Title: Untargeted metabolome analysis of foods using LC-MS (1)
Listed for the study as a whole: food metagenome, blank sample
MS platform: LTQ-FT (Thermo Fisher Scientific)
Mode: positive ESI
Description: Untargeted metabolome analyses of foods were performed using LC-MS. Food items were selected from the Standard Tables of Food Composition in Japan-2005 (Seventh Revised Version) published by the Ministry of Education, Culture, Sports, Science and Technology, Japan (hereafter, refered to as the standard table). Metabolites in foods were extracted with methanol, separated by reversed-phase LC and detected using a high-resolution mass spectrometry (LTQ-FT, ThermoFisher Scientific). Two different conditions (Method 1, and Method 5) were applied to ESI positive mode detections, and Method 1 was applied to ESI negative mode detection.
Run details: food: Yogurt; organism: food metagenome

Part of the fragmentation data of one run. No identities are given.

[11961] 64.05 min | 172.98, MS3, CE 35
s (> 50 %):
114.817	116.904
m (10–50 %):
58.915	148.657

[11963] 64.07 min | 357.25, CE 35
s (> 50 %):
339.322
m (10–50 %):
321.352
w (≤ 10 %):
245.152	315.873	345.766

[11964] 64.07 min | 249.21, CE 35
s (> 50 %):
172.990
m (10–50 %):
231.070
w (≤ 10 %):
117.037	174.982	193.186	206.939

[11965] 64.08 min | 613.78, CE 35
s (> 50 %):
567.351
m (10–50 %):
281.969	314.288	367.405	381.179	406.421	455.555	478.015	493.600	500.425	511.454	513.496	514.213	529.958	555.385	577.017	577.907	590.055	593.910	595.170
w (≤ 10 %):
365.259	583.189

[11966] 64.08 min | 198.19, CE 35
s (> 50 %):
83.019	96.952	99.978	107.062	111.013	121.120	156.949
m (10–50 %):
66.975	68.942	72.065	81.063	84.943	92.866	94.954	108.933	114.063	125.039	128.137	134.961	142.131	156.089	180.123

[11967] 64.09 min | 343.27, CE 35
s (> 50 %):
325.309
w (≤ 10 %):
195.047	198.850	213.259	269.225	299.129	306.935	308.213

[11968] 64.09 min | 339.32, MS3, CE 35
s (> 50 %):
321.343
w (≤ 10 %):
135.119	161.236	163.153	175.194	187.434	189.160	213.065	227.275	234.984	245.380	247.406	253.545	268.026	279.208	285.412	303.092

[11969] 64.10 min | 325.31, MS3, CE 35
s (> 50 %):
307.239
m (10–50 %):
247.230
w (≤ 10 %):
142.793	144.995	157.105	164.991	177.450	185.229	193.387	211.137	213.225	215.035	219.160	223.300	225.227	237.143	243.189	256.210	269.053	270.159	279.002	309.245

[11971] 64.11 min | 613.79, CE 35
s (> 50 %):
321.150	433.514	457.472	523.554	576.494	595.247	596.428
m (10–50 %):
293.053	311.090	332.202	431.422	500.455	509.433	524.721	525.490	534.757	566.735	572.316

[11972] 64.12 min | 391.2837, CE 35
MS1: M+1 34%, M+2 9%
s (> 50 %):
148.929	150.032	166.803	261.056	279.140	279.985	343.306	374.166
m (10–50 %):
135.155	145.018	162.974	169.053	222.881	261.867	284.752	333.165	342.151	356.881	361.107	375.114
w (≤ 10 %):
266.113	329.015

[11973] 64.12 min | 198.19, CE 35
s (> 50 %):
82.969	97.017	107.051	114.083	180.124
m (10–50 %):
68.933	78.935	80.892	85.907	92.877	95.010	96.002	99.863	110.109	110.990	124.997	128.029	135.179	137.857	156.174	156.951	181.132

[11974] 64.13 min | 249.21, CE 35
s (> 50 %):
172.930
m (10–50 %):
114.874
w (≤ 10 %):
116.838	174.957	203.084	221.187	230.997
